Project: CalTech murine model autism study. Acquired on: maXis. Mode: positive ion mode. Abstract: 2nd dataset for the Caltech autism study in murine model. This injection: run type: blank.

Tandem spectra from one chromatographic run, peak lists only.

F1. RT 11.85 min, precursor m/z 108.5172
# vs (above 60% of base peak)
98.9487, 108.5172
# s (25-60%)
87.0039

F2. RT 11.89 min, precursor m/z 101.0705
# vs (above 60% of base peak)
101.0704
# m (5-25%)
89.0010, 98.0084
# w (below 5%)
87.9155

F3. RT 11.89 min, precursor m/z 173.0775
# vs (above 60% of base peak)
173.0800
# m (5-25%)
87.0428, 103.0486, 113.0992, 133.0763, 133.9288, 153.9396

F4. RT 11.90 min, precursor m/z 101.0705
# vs (above 60% of base peak)
101.0708
# m (5-25%)
98.0070
# w (below 5%)
89.0030, 97.0091

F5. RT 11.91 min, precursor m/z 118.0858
# vs (above 60% of base peak)
118.0879
# m (5-25%)
76.9309

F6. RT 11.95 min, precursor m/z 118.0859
# vs (above 60% of base peak)
118.0866
# m (5-25%)
116.0202

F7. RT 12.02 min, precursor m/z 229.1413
# vs (above 60% of base peak)
229.1408
# m (5-25%)
107.9667, 116.8631, 119.9736, 120.9100, 145.9509, 146.0086, 158.9647, 163.9566, 211.1311

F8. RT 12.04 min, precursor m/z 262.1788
# vs (above 60% of base peak)
177.0891, 179.1266, 189.0857, 205.0506, 217.1627, 219.9800, 220.1601, 222.9784, 230.8904, 238.0092

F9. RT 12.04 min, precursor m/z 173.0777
# vs (above 60% of base peak)
173.0773
# m (5-25%)
116.1095, 133.9292, 151.9358
# w (below 5%)
132.8875

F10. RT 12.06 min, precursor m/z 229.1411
# vs (above 60% of base peak)
229.1408
# m (5-25%)
119.9474, 148.0878, 161.1131, 163.9655, 172.9939, 181.9708, 186.9475, 211.1206, 222.9915

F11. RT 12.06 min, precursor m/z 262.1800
# vs (above 60% of base peak)
262.1827
# m (5-25%)
95.0835, 116.9713, 170.9917, 178.0637, 178.1185, 184.8986, 210.8918, 228.8944, 244.0907

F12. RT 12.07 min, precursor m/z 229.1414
# vs (above 60% of base peak)
229.1391
# s (25-60%)
119.9748
# m (5-25%)
107.9670, 109.0961, 130.0885, 141.9761, 148.0872, 149.0709, 171.0550, 186.9705

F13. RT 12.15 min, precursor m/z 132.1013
# vs (above 60% of base peak)
98.0074, 111.0196, 120.0247, 121.9734
# s (25-60%)
86.0928, 87.0993, 97.0085, 106.0128, 109.0183

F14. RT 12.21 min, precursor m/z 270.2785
# vs (above 60% of base peak)
270.2812
# m (5-25%)
80.9449, 82.9484, 163.1514, 185.1086, 200.1966, 228.9785, 229.1064, 244.1613, 254.0878

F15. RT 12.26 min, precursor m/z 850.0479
# vs (above 60% of base peak)
807.9985, 850.0515
# m (5-25%)
267.1790, 355.0736, 543.9584, 675.9786, 676.9841, 809.0122, 811.0123, 846.5970

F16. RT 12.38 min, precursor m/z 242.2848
# vs (above 60% of base peak)
242.2862
# m (5-25%)
80.9459, 84.0441, 114.9407, 125.0286, 127.1384, 143.9723, 144.0527, 170.0682, 210.8719

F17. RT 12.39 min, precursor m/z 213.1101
# vs (above 60% of base peak)
213.1138
# s (25-60%)
130.0845, 170.1898
# m (5-25%)
80.9488, 89.8720, 131.0878, 195.1054, 195.1313

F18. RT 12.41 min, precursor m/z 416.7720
# vs (above 60% of base peak)
80.9478
# s (25-60%)
190.9075
# m (5-25%)
197.0619, 226.1709, 356.0732, 356.9900, 393.0109, 414.9020, 415.1726, 415.2302

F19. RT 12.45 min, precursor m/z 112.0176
# vs (above 60% of base peak)
88.0057, 97.0092
# s (25-60%)
106.0143, 109.0172
# m (5-25%)
78.9958, 79.9961, 89.0028, 107.0141, 109.1239, 110.0207

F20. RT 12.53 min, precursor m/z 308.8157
# vs (above 60% of base peak)
80.9475
# s (25-60%)
82.9430, 270.2812
# m (5-25%)
90.9751, 154.0565, 191.8986, 228.1624, 253.1376, 307.1239, 307.1942

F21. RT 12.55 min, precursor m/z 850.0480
# vs (above 60% of base peak)
808.0042
# s (25-60%)
850.0485
# m (5-25%)
157.1208, 289.1091, 315.1325, 352.9878, 411.9367, 415.8221, 675.9546, 809.0029

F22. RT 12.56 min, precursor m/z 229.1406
# vs (above 60% of base peak)
229.1404
# m (5-25%)
142.9856, 145.9543, 150.0921, 152.1057, 161.9942, 163.9633, 175.1360, 186.9782, 211.1231

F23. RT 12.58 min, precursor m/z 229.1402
# vs (above 60% of base peak)
229.1403
# m (5-25%)
119.9757, 130.0931, 145.9571, 153.1562, 155.1069, 158.9640, 181.9759, 186.9826, 187.0778

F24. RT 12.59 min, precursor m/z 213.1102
# vs (above 60% of base peak)
130.0860, 213.1104
# m (5-25%)
83.0726, 131.0944, 156.1011, 172.0864, 196.0924

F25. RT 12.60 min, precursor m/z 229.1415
# vs (above 60% of base peak)
229.1410
# m (5-25%)
119.9716, 142.9943, 145.9507, 186.9776, 211.1275
# w (below 5%)
107.9655, 157.1251, 163.9600, 187.9881

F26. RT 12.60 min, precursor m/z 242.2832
# vs (above 60% of base peak)
82.9432, 85.0979, 111.1179, 112.0337, 161.9677, 175.0343
# s (25-60%)
200.1073, 220.8773, 228.8853

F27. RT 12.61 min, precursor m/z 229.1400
# vs (above 60% of base peak)
229.1386
# m (5-25%)
145.9546, 148.0891, 163.9627, 186.9777, 189.1136, 211.1252
# w (below 5%)
144.1023, 170.9601, 187.0565

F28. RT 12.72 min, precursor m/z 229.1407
# vs (above 60% of base peak)
229.1411
# m (5-25%)
143.9819, 163.9675, 186.9769, 211.1200
# w (below 5%)
80.9477, 119.9752, 121.9715, 142.9743, 145.9554

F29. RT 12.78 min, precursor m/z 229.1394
# vs (above 60% of base peak)
229.1411
# m (5-25%)
141.9807, 145.9538, 147.9348, 148.0887, 159.0024, 163.9672, 169.0845, 186.9814, 211.1245

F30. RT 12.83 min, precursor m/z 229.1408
# vs (above 60% of base peak)
229.1396
# m (5-25%)
116.9533, 119.9732, 137.9821, 148.0833, 159.9726, 163.9655, 181.9811, 187.9882, 211.1232
